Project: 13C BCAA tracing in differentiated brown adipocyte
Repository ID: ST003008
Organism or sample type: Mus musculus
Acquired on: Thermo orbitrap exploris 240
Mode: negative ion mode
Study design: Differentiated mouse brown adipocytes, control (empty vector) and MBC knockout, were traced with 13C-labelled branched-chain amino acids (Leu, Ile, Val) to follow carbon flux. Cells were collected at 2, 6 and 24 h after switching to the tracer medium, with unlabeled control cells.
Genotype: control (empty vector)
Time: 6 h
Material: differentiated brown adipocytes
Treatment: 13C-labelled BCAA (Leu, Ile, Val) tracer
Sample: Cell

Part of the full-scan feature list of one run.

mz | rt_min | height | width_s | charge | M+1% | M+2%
234.8722 | 7.45 | 1.2e5 | 12 | - | - | -
238.8701 | 7.45 | 1.1e5 | 12 | - | - | -
176.0393 | 7.45 | 1.1e5 | 3 | - | - | -
425.0722 | 7.47 | 1.2e5 | 4 | - | - | -
272.0889 | 7.47 | 9.9e4 | 5 | - | - | -
242.8728 | 7.47 | 7.2e4 | 12 | - | - | -
343.0688 | 7.48 | 5.6e5 | 4 | 1 | 14 | 10
374.0659 | 7.48 | 2.5e5 | 3 | - | - | -
237.8713 | 7.48 | 1.2e5 | 12 | - | - | -
356.8812 | 7.48 | 8.7e4 | 6 | - | - | -
365.0508 | 7.48 | 8.3e4 | 4 | - | - | -
202.0358 | 7.48 | 8.0e4 | 4 | - | - | -
353.0768 | 7.49 | 6.5e5 | 4 | 1 | 13 | 10
399.0461 | 7.49 | 1.5e5 | 4 | - | - | -
375.0588 | 7.49 | 1.2e5 | 4 | - | - | -
304.1152 | 7.51 | 1.7e5 | 3 | - | - | -
403.5554 | 7.51 | 1.4e5 | 3 | 1 | 25 | -
320.0560 | 7.51 | 7.1e4 | 10 | - | - | -
110.9853 | 7.52 | 7.7e5 | 7 | - | - | -
78.9590 | 7.52 | 2.9e5 | 10 | - | - | -
133.0124 | 7.52 | 1.8e5 | 3 | - | - | -
192.9883 | 7.52 | 1.7e5 | 7 | - | - | -
274.9916 | 7.52 | 9.7e4 | 7 | - | - | -
435.0848 | 7.52 | 9.5e4 | 3 | - | - | -
133.0178 | 7.52 | 8.3e4 | 9 | - | - | -
188.9626 | 7.52 | 8.0e4 | 8 | - | - | -
482.1450 | 7.54 | 2.7e5 | 4 | 1 | 23 | -
116.9286 | 7.54 | 1.9e5 | 20 | - | - | -
195.9059 | 7.54 | 1.6e5 | 15 | 1 | 9 | -
236.9531 | 7.54 | 1.4e5 | 15 | 1 | 11 | -
219.0622 | 7.54 | 9.4e4 | 3 | - | - | -
210.9723 | 7.54 | 8.3e4 | 16 | - | - | -
504.1266 | 7.54 | 7.7e4 | 4 | - | - | -
194.9059 | 7.55 | 9.8e5 | 17 | - | - | -
235.9536 | 7.55 | 7.1e5 | 14 | - | - | -
440.1322 | 7.55 | 2.6e5 | 3 | - | - | -
272.8833 | 7.55 | 1.9e5 | 15 | - | - | -
278.0006 | 7.55 | 1.8e5 | 13 | - | - | -
219.5626 | 7.55 | 1.1e5 | 2 | - | - | -
307.1149 | 7.55 | 8.4e4 | 4 | - | - | -
172.9579 | 7.56 | 6.4e5 | 15 | - | - | -
313.9311 | 7.56 | 2.6e5 | 12 | 1 | 17 | 8
154.0622 | 7.56 | 2.0e5 | 20 | - | - | -
225.0994 | 7.56 | 1.5e5 | 3 | - | - | -
208.9346 | 7.56 | 1.1e5 | 13 | - | - | -
203.0674 | 7.56 | 7.5e4 | 9 | - | - | -
196.9943 | 7.56 | 7.1e4 | 17 | - | - | -
188.0201 | 7.58 | 2.0e5 | 4 | - | - | -
232.9791 | 7.58 | 1.1e5 | 8 | - | - | -
299.0063 | 7.58 | 8.6e4 | 20 | - | - | -
154.9474 | 7.58 | 8.0e4 | 17 | - | - | -
283.0287 | 7.58 | 7.6e4 | 20 | - | - | -
130.0227 | 7.59 | 5.7e5 | 2 | - | - | -
155.0018 | 7.60 | 8.4e5 | 7 | - | - | -
85.0295 | 7.60 | 6.4e5 | 5 | - | - | -
88.9880 | 7.60 | 6.2e5 | 17 | - | - | -
111.0088 | 7.60 | 5.6e5 | 5 | - | - | -
537.0969 | 7.60 | 4.2e5 | 3 | - | - | -
314.9655 | 7.60 | 3.9e5 | 2 | - | - | -
428.0587 | 7.60 | 2.0e5 | 3 | - | - | -
200.9452 | 7.60 | 1.8e5 | 8 | - | - | -
112.0122 | 7.60 | 1.7e5 | 5 | - | - | -
216.9089 | 7.60 | 1.7e5 | 3 | - | - | -
86.0328 | 7.60 | 1.4e5 | 5 | - | - | -
131.0261 | 7.60 | 1.2e5 | 4 | - | - | -
177.0226 | 7.60 | 1.1e5 | 4 | - | - | -
313.9691 | 7.60 | 1.0e5 | 2 | - | - | -
354.8804 | 7.60 | 9.9e4 | 2 | - | - | -
353.8816 | 7.60 | 9.5e4 | 2 | - | - | -
350.8828 | 7.60 | 7.4e4 | 2 | - | - | -
282.9484 | 7.60 | 7.0e4 | 3 | - | - | -
444.0231 | 7.62 | 8.5e5 | 5 | 1 | 10 | -
563.1239 | 7.62 | 6.2e5 | 3 | 1 | 29 | 24
270.9255 | 7.62 | 3.6e5 | 4 | - | - | -
661.0912 | 7.62 | 2.2e5 | 3 | - | - | -
635.0644 | 7.62 | 2.1e5 | 3 | - | - | -
238.8915 | 7.62 | 1.6e5 | 3 | - | - | -
466.0052 | 7.62 | 1.6e5 | 3 | - | - | -
312.8557 | 7.62 | 1.4e5 | 12 | - | - | -
218.9445 | 7.62 | 1.0e5 | 3 | - | - | -
252.9148 | 7.63 | 8.8e5 | 5 | - | - | -
336.8591 | 7.63 | 4.0e5 | 4 | - | - | -
429.0581 | 7.63 | 2.3e5 | 3 | - | - | -
541.9908 | 7.63 | 1.8e5 | 3 | - | - | -
563.9732 | 7.63 | 1.1e5 | 3 | - | - | -
178.9632 | 7.63 | 1.1e5 | 6 | - | - | -
230.9817 | 7.63 | 8.6e4 | 4 | - | - | -
704.0420 | 7.65 | 9.9e5 | 4 | 1 | 33 | 17
314.8770 | 7.65 | 7.7e5 | 4 | - | - | -
302.5337 | 7.65 | 5.6e5 | 4 | 2 | 22 | -
254.8943 | 7.65 | 4.9e5 | 4 | - | - | -
194.9321 | 7.65 | 4.4e5 | 4 | - | - | -
194.9333 | 7.65 | 3.6e5 | 4 | - | - | -
196.8854 | 7.65 | 3.0e5 | 4 | - | - | -
98.9643 | 7.65 | 2.8e5 | 4 | - | - | -
97.9594 | 7.65 | 2.4e5 | 4 | - | - | -
823.9918 | 7.65 | 1.8e5 | 4 | - | - | -
218.9052 | 7.65 | 1.5e5 | 4 | - | - | -
232.8834 | 7.65 | 1.4e5 | 4 | - | - | -
234.9319 | 7.65 | 1.0e5 | 4 | - | - | -
203.0741 | 7.65 | 1.0e5 | 5 | - | - | -
176.9335 | 7.65 | 9.1e4 | 4 | - | - | -
187.0249 | 7.66 | 8.1e5 | 5 | 1 | 10 | -
121.0885 | 7.66 | 2.9e5 | 4 | - | - | -
726.0240 | 7.66 | 2.8e5 | 4 | - | - | -
143.0350 | 7.66 | 1.4e5 | 5 | - | - | -
101.0518 | 7.66 | 1.3e5 | 5 | - | - | -
175.9370 | 7.66 | 1.3e5 | 4 | - | - | -
127.0312 | 7.66 | 1.1e5 | 5 | - | - | -
311.9255 | 7.66 | 9.5e4 | 4 | - | - | -
155.0018 | 7.68 | 9.4e5 | 5 | - | - | -
251.9586 | 7.68 | 7.4e5 | 4 | - | - | -
145.0417 | 7.68 | 4.6e5 | 5 | - | - | -
328.9408 | 7.68 | 3.8e5 | 3 | - | - | -
270.9255 | 7.68 | 2.8e5 | 3 | - | - | -
153.9911 | 7.68 | 2.7e5 | 7 | - | - | -
628.0565 | 7.68 | 2.7e5 | 3 | 1 | 29 | -
290.9560 | 7.68 | 2.6e5 | 3 | - | - | -
88.0404 | 7.68 | 2.4e5 | 113 | - | - | -
496.0740 | 7.68 | 1.3e5 | 5 | - | - | -
348.9085 | 7.68 | 1.2e5 | 3 | - | - | -
281.9691 | 7.68 | 9.7e4 | 3 | - | - | -
338.9883 | 7.69 | 8.3e5 | 3 | - | - | -
305.0281 | 7.69 | 7.9e5 | 4 | 1 | 8 | -
261.0018 | 7.69 | 7.8e5 | 4 | 1 | 5 | -
270.9318 | 7.69 | 7.6e5 | 4 | - | - | -
112.9856 | 7.69 | 7.4e5 | 13 | - | - | -
402.9865 | 7.69 | 5.8e5 | 3 | - | - | -
400.9708 | 7.69 | 5.8e5 | 3 | - | - | -
303.0124 | 7.69 | 3.7e5 | 4 | 1 | 7 | -
326.0050 | 7.69 | 3.6e5 | 3 | - | - | -
352.0451 | 7.69 | 3.5e5 | 3 | - | - | -
73.0295 | 7.69 | 3.0e5 | 54 | - | - | -
253.0096 | 7.69 | 2.6e5 | 8 | - | - | -
258.9861 | 7.69 | 2.1e5 | 4 | - | - | -
760.0686 | 7.69 | 1.8e5 | 4 | - | - | -
323.9893 | 7.69 | 1.7e5 | 3 | - | - | -
398.9553 | 7.69 | 1.6e5 | 3 | - | - | -
390.9907 | 7.69 | 1.5e5 | 3 | - | - | -
518.0694 | 7.69 | 1.4e5 | 4 | - | - | -
306.9628 | 7.69 | 9.7e4 | 3 | - | - | -
782.0513 | 7.69 | 8.8e4 | 3 | - | - | -
306.8571 | 7.69 | 8.1e4 | 11 | - | - | -
224.9806 | 7.69 | 7.6e4 | 3 | - | - | -
96.9696 | 7.70 | 6.8e5 | 5 | - | - | -
540.0536 | 7.70 | 6.7e5 | 3 | - | - | -
248.9838 | 7.70 | 4.8e5 | 5 | - | - | -
744.1055 | 7.70 | 4.4e5 | 4 | 1 | 27 | -
246.9681 | 7.70 | 4.0e5 | 4 | - | - | -
834.1161 | 7.70 | 3.3e5 | 3 | - | - | -
337.0350 | 7.70 | 2.6e5 | 4 | - | - | -
73.5677 | 7.70 | 2.4e5 | 2 | - | - | -
304.0441 | 7.70 | 1.9e5 | 3 | - | - | -
326.9613 | 7.70 | 1.7e5 | 6 | - | - | -
324.9456 | 7.70 | 1.5e5 | 5 | - | - | -
212.9626 | 7.70 | 1.4e5 | 5 | - | - | -
856.0980 | 7.70 | 1.2e5 | 4 | - | - | -
326.9890 | 7.70 | 1.2e5 | 4 | - | - | -
684.0842 | 7.70 | 1.2e5 | 3 | - | - | -
385.0125 | 7.70 | 1.0e5 | 3 | - | - | -
234.0021 | 7.70 | 8.7e4 | 4 | - | - | -
424.0487 | 7.70 | 8.2e4 | 3 | - | - | -
353.0292 | 7.70 | 8.2e4 | 4 | - | - | -
226.9963 | 7.72 | 6.4e5 | 4 | - | - | -
310.9941 | 7.72 | 4.4e5 | 4 | - | - | -
535.0373 | 7.72 | 3.7e5 | 3 | - | - | -
308.9784 | 7.72 | 2.9e5 | 6 | - | - | -
377.0656 | 7.72 | 2.2e5 | 3 | 1 | 16 | -
329.0046 | 7.72 | 1.1e5 | 4 | - | - | -
232.9257 | 7.72 | 1.1e5 | 2 | - | - | -
370.9602 | 7.72 | 8.5e4 | 3 | - | - | -
368.9446 | 7.72 | 7.5e4 | 3 | - | - | -
236.9880 | 7.73 | 9.1e5 | 8 | 1 | 8 | 3
88.9880 | 7.73 | 8.5e5 | 18 | 1 | 3 | -
235.9916 | 7.73 | 2.1e5 | 9 | - | - | -
305.0450 | 7.73 | 1.2e5 | 16 | - | - | -
189.0517 | 7.75 | 8.7e5 | 4 | 1 | 9 | -
138.9802 | 7.75 | 7.5e5 | 5 | - | - | -
415.0620 | 7.75 | 4.4e5 | 4 | - | - | -
505.0730 | 7.75 | 2.1e5 | 3 | - | - | -
278.9678 | 7.75 | 1.3e5 | 3 | - | - | -
356.8811 | 7.75 | 9.9e4 | 6 | - | - | -
290.0996 | 7.75 | 9.9e4 | 3 | - | - | -
228.9755 | 7.75 | 9.0e4 | 3 | - | - | -
335.0128 | 7.75 | 8.0e4 | 7 | - | - | -
288.9498 | 7.76 | 2.1e5 | 25 | - | - | -
229.0119 | 7.76 | 1.5e5 | 11 | - | - | -
273.8832 | 7.76 | 8.3e4 | 6 | - | - | -
272.8833 | 7.77 | 3.3e5 | 6 | - | - | -
220.9833 | 7.77 | 1.4e5 | 5 | - | - | -
192.9114 | 7.77 | 8.3e4 | 7 | - | - | -
235.9536 | 7.79 | 6.3e5 | 4 | - | - | -
172.9579 | 7.79 | 6.1e5 | 5 | - | - | -
132.0303 | 7.79 | 5.1e5 | 8 | 1 | 9 | -
313.9312 | 7.79 | 1.5e5 | 3 | - | - | -
236.9530 | 7.79 | 1.4e5 | 7 | - | - | -
223.0200 | 7.79 | 1.3e5 | 7 | - | - | -
278.0006 | 7.79 | 1.2e5 | 4 | - | - | -
208.9346 | 7.79 | 1.0e5 | 4 | - | - | -
405.0314 | 7.79 | 9.5e4 | 6 | - | - | -
